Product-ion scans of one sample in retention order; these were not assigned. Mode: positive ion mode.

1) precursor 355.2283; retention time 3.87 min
strong (>30%): 161.084
medium (5-30%): 93.041 107.057 133.075 135.091 159.094 162.088 177.106
weak (<5%): 79.022 81.038 91.024 95.056 105.043 120.053 127.006 131.058 135.056 136.094 149.107

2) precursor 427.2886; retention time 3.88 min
strong (>30%): 161.085 162.092 163.100 219.167 263.149 265.165
medium (5-30%): 122.069 123.054 134.071 135.075 147.068 148.076 164.104 175.102 217.152 220.170 243.171 261.133 264.155 312.185 386.270 409.278 411.292 412.264 427.290
weak (<5%): 146.072 149.074 184.091 200.124 229.154 266.168 369.208 371.223 413.263 413.309 414.279

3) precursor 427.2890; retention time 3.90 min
strong (>30%): 161.084 162.091 163.099 219.168 263.149
medium (5-30%): 134.072 164.104 220.170 264.153 265.165 409.279 412.266 427.288
weak (<5%): 122.069 123.054 135.058 147.066 148.075 187.098 188.127 217.151 266.169 369.206 386.273 410.279

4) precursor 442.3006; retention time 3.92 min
strong (>30%): 161.085 442.299
medium (5-30%): 162.088 329.210
weak (<5%): 86.066 132.076 185.078 212.102 330.213 424.262

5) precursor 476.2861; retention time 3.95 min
strong (>30%): 161.085 476.287
medium (5-30%): 120.054 162.088 329.209
weak (<5%): 146.037 166.063

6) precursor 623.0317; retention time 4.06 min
strong (>30%): 540.003 623.031
medium (5-30%): 331.944 351.949 393.963 413.969 415.964 455.983 475.990 477.984 541.008 558.013
weak (<5%): 289.928 457.977 578.392

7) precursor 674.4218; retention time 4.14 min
strong (>30%): 185.077
medium (5-30%): 186.083 229.070 230.079 630.430 631.431 674.419
weak (<5%): 125.997 127.006 187.074 231.081 612.419 613.423 632.431

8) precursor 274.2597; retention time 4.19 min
strong (>30%): 274.259
medium (5-30%): 88.045 106.058 256.248
weak (<5%): 70.032 102.063 212.220 230.230 257.251

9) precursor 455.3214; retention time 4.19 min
strong (>30%): 161.085 162.092 163.099 247.200 291.182 455.319
medium (5-30%): 95.056 122.069 123.057 134.072 135.074 146.071 147.067 148.077 164.106 175.102 177.104 248.202 289.164 292.187 310.167 343.191 369.204 435.329 437.309 438.313
weak (<5%): 185.079 245.183 265.124 271.198 290.177 293.193 410.266 440.296 452.327 453.332

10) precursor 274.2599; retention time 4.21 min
strong (>30%): 274.259
medium (5-30%): 88.045 102.063 106.057 230.231 256.247
weak (<5%): 70.033 71.054 84.928 89.047 91.024 95.056 107.061 109.038 117.046 121.077 198.091 199.103 200.108 210.930 212.217 214.128 240.108 255.133 257.250 270.112

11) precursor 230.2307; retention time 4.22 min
strong (>30%): 230.230
medium (5-30%): 124.065 127.006 212.218 213.223
weak (<5%): 142.979

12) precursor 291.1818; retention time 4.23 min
strong (>30%): 242.231
medium (5-30%): 88.045 118.059 243.234 272.243
weak (<5%): 122.055 231.011

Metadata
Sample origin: Lepiota clypeolaria
Mass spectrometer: impact HD
Material: mushroom fruiting body tissue
Extract: methanol
Setting: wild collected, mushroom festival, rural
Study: Mount Pisgah Mushrooms 2019 Samples
Keywords: Mushrooms, Mount Pisgah
